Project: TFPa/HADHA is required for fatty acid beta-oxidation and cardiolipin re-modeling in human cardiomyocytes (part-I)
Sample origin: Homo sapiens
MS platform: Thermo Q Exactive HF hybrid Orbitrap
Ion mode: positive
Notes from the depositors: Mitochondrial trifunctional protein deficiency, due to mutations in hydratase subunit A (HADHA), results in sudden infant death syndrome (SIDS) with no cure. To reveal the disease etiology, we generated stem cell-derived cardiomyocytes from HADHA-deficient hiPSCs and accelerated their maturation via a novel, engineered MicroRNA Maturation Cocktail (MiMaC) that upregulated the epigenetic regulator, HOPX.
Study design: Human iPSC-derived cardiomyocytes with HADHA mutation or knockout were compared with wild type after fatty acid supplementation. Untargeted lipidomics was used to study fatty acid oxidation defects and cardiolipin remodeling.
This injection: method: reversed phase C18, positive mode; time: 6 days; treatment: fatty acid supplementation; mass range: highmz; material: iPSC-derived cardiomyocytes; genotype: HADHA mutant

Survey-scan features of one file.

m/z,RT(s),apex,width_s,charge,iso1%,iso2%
1472.1445,345,3.5e6,5,1,95,47
1516.2055,345,2.6e6,5,1,101,49
1522.1472,345,2.2e6,5,1,84,-
1568.1194,345,2.0e6,3,1,99,58
1586.1348,345,9.7e5,5,1,117,-
1492.2053,346,6.9e6,3,1,93,44
1594.1404,346,3.8e6,5,1,97,57
1584.2284,346,2.3e6,6,1,85,-
1590.1876,346,2.0e6,5,-,-,-
1530.1200,346,1.6e6,5,-,-,-
1684.1736,346,1.2e6,3,1,95,54
1650.2413,346,8.9e5,4,1,104,61
1620.1550,346,7.4e5,5,1,92,54
1616.1092,346,5.4e5,5,1,93,-
1591.1916,348,1.9e6,5,1,53,20
1531.1251,348,1.5e6,5,1,52,16
1543.2198,348,6.6e5,3,1,54,25
1520.1262,348,6.1e5,3,1,92,-
1612.1577,348,5.6e5,4,1,100,55
1526.0878,348,5.2e5,5,1,111,-
1519.2139,348,4.9e5,5,-,-,-
1428.0790,348,8.2e5,3,1,88,-
1549.1795,348,7.2e5,3,1,71,33
1507.1190,348,4.9e5,3,-,-,-
1342.9274,350,1.1e6,3,1,91,45
1214.9819,350,1.1e6,3,1,87,39
1236.9637,350,1.0e6,3,1,83,34
1544.1186,351,1.3e6,5,1,98,-
1378.0639,351,5.7e5,3,1,88,37
1364.9898,351,4.8e5,3,1,89,48
1426.0607,352,1.4e6,3,1,92,-
1494.0933,352,6.9e5,4,1,90,-
1404.0795,352,7.8e6,4,1,88,40
1537.1353,352,5.5e5,3,-,-,-
1472.1052,353,3.2e6,3,1,96,45
1461.1739,353,2.0e6,3,1,87,43
1476.0737,353,1.5e6,3,1,94,51
1582.1784,353,1.1e6,3,1,108,58
1546.1256,353,9.2e5,4,1,68,-
1586.1430,353,6.3e5,4,1,118,-
1377.8582,353,5.0e5,5,1,79,37
1504.1106,354,3.2e7,4,1,95,50
1454.0949,354,2.6e7,3,1,95,48
1564.1670,354,1.4e7,3,1,100,51
1522.1192,354,7.0e6,4,1,93,49
1511.1897,354,5.1e6,4,1,101,46
1590.1829,354,3.7e6,4,1,93,53
1624.2243,354,2.9e6,3,1,103,59
1430.0940,354,2.8e6,4,1,90,40
1571.2447,354,1.5e6,3,1,95,43
1526.0873,354,1.4e6,4,1,95,57
1650.2395,354,9.8e5,3,1,117,58
1498.1228,354,9.7e5,5,1,94,46
1594.1337,354,9.2e5,4,1,107,52
1487.1951,354,8.6e5,5,1,86,44
1355.8762,354,8.0e5,4,1,76,28
1492.1057,354,6.1e5,3,1,108,-
1597.2608,354,6.0e5,3,1,113,37
1537.2101,354,1.0e6,4,1,125,63
1480.1100,355,9.3e6,5,1,94,48
1530.1237,355,6.2e6,4,1,101,58
1508.1247,355,1.8e6,5,1,27,16
1464.1348,355,1.3e6,4,1,85,-
1514.1508,356,1.1e7,4,1,95,-
1574.2080,356,3.0e6,4,1,97,-
1502.0866,356,6.2e5,6,1,101,-
1521.2283,357,1.0e6,4,1,82,44
1556.1366,357,8.2e5,5,1,92,-
1524.1984,357,9.1e6,3,1,96,45
1540.1665,357,8.1e6,4,1,91,46
1516.1628,357,6.5e6,6,-,-,-
1490.1522,357,5.1e6,3,1,88,47
1536.1309,357,1.8e6,4,1,88,-
1548.1335,357,1.7e6,4,1,92,-
1466.1465,357,6.5e5,5,1,68,-
1547.2417,357,6.0e5,4,1,83,-
1550.2113,358,1.6e7,4,1,96,-
1553.2197,358,2.7e6,4,-,-,-
1559.1898,358,1.9e6,4,1,52,-
1562.1441,358,1.7e6,4,1,95,-
1512.1306,358,1.3e6,3,1,90,-
1580.1470,358,6.3e5,3,1,108,-
1588.1584,358,5.9e5,3,1,85,-
1570.1205,358,5.4e5,3,1,98,-
1552.2171,359,7.7e6,4,-,-,-
1572.1943,359,2.1e6,3,-,-,-
1538.1448,359,1.8e6,7,1,86,-
1573.1705,359,1.4e6,4,-,-,-
1554.2204,359,6.6e5,4,-,-,-
1584.2171,360,3.9e6,4,-,-,-
1576.2266,362,9.3e7,4,1,99,51
1598.2060,362,1.0e7,4,1,99,53
1517.1695,362,4.2e6,8,1,56,24
1598.7082,362,1.9e6,3,1,76,35
1543.1840,362,1.9e6,4,1,50,19
1587.2175,362,1.5e6,7,1,102,40
1204.4028,362,1.5e6,4,2,148,-
1587.7137,362,1.3e6,4,2,115,-
1573.2743,362,9.9e5,4,1,99,57
1628.1628,362,6.8e5,4,1,94,80
1548.1894,362,6.3e5,4,-,-,-
1575.9806,362,5.3e5,4,2,102,-
1975.4901,362,4.7e5,5,-,-,-
1611.7155,362,5.5e5,4,1,61,50
1624.2224,363,8.7e5,4,1,104,-
1590.6929,363,5.3e5,3,1,60,45
1602.6977,363,4.9e5,5,1,111,77
1217.9130,363,4.6e5,4,2,88,-
1602.2392,363,1.3e7,4,1,102,51
1584.1938,363,5.3e6,4,1,98,51
1606.1749,363,1.5e6,8,1,113,62
1610.2421,363,1.3e6,5,1,97,68
1590.1606,363,1.1e6,6,-,-,-
1974.4780,363,5.3e5,3,-,-,-
1528.1656,363,4.6e5,3,1,76,-
1558.1791,364,1.6e7,4,1,98,51
1580.1561,364,3.4e6,3,1,118,63
1523.1191,364,5.1e5,5,-,-,-
1498.1211,364,9.5e5,5,1,107,57
1628.2582,364,6.2e5,4,1,100,55
1522.1173,365,5.4e5,5,-,-,-
1540.1321,366,2.2e7,3,1,95,48
1562.1100,366,4.9e6,3,1,99,54
1566.1468,366,4.7e6,3,1,91,46
1588.1332,366,1.6e6,4,1,105,-
1524.1353,366,1.4e6,4,1,81,44
1614.1651,366,6.3e5,8,1,93,-
1532.1620,366,5.1e5,4,1,69,-
1584.0935,366,6.3e5,3,1,104,64
1490.1163,367,3.2e6,2,1,95,43
1512.0983,367,1.4e6,3,1,84,43
1440.1007,368,8.1e5,3,1,97,43
1462.0822,368,5.4e5,3,1,89,44
1231.0553,370,9.4e5,3,1,80,36
1488.0982,370,5.7e5,3,1,93,-
1359.8490,371,2.4e7,4,1,79,35
1337.8666,371,6.3e6,4,1,77,33
1466.1159,371,9.8e5,3,1,90,45
1474.1209,371,6.6e5,3,1,84,49
1333.8329,371,7.3e6,5,1,74,32
1568.2011,371,6.9e5,6,1,82,56
1560.1936,371,6.2e5,4,-,-,-
1536.0894,371,4.9e5,6,1,119,-
1542.1853,373,8.6e5,4,1,100,-
1561.1958,373,6.0e5,6,1,58,17
1500.1362,373,2.3e7,3,1,93,47
1492.1319,373,2.0e7,3,1,93,45
1508.1405,373,7.0e6,3,1,97,50
1514.1121,373,4.8e6,4,1,92,55
1522.1167,373,3.7e6,4,1,97,59
1311.8509,373,3.4e6,4,1,66,30
1518.1437,373,3.1e6,3,1,91,43
1530.1275,373,1.3e6,4,1,90,50
1594.2153,373,5.3e5,4,1,109,49
1522.6186,373,5.0e5,4,1,50,29
1526.1510,374,3.4e6,4,1,91,47
1534.1658,374,1.7e6,4,1,98,38
1540.1286,374,9.4e5,4,1,79,-
1548.1332,375,8.6e5,4,1,103,59
1266.8518,379,7.0e5,5,1,41,-
1265.8486,380,9.0e5,5,-,-,-
1287.8302,380,8.8e5,5,1,74,-
1560.1743,383,6.8e5,3,1,96,57
1534.1587,383,1.7e6,3,1,93,54
1508.1433,383,1.1e6,3,1,97,51
1556.1389,383,8.0e5,3,1,100,57
1530.1230,383,5.8e5,3,1,96,52
1482.1247,390,4.9e5,4,1,92,53
1587.2155,391,7.9e5,2,1,110,62
1543.2513,392,5.3e6,4,1,97,51
1565.2337,392,2.9e6,4,1,106,60
1528.1679,392,1.3e6,3,1,97,44
1460.1417,392,9.9e5,4,1,89,45
1242.0042,392,9.0e5,5,2,171,-
1641.8066,392,7.2e5,4,1,39,-
1606.7896,392,5.3e5,4,2,170,-
1633.2564,392,1.7e6,4,1,111,53
1626.3615,393,1.6e7,4,1,104,56
1611.2767,393,3.2e6,4,1,102,55
1517.2356,393,1.2e6,4,1,97,70
1539.2191,393,6.1e5,5,1,94,75
1596.1951,393,4.6e5,4,1,88,62
1642.3093,393,4.5e5,4,1,36,-
1600.3471,393,1.0e7,4,1,103,55
1648.3432,393,3.7e6,4,1,114,61
1585.2629,393,1.1e6,4,1,101,53
1648.8493,393,5.5e5,4,1,94,23
1635.8429,394,7.6e5,3,2,103,-
1628.7950,394,6.1e5,4,1,55,-
1622.3306,395,3.0e6,4,1,108,64
1574.3337,395,2.1e6,3,1,99,50
1228.9968,395,9.3e5,4,2,154,-
1607.2564,395,6.8e5,2,1,99,47
1622.8383,395,5.9e5,3,1,46,67
1597.3149,395,7.7e5,4,1,44,16
1212.0378,407,1.0e6,4,1,88,38
1262.0524,407,6.7e5,3,1,87,-
1238.0476,409,6.3e5,2,1,91,40
1339.8849,409,1.1e6,4,1,75,34
1361.8664,411,3.2e6,4,1,77,34
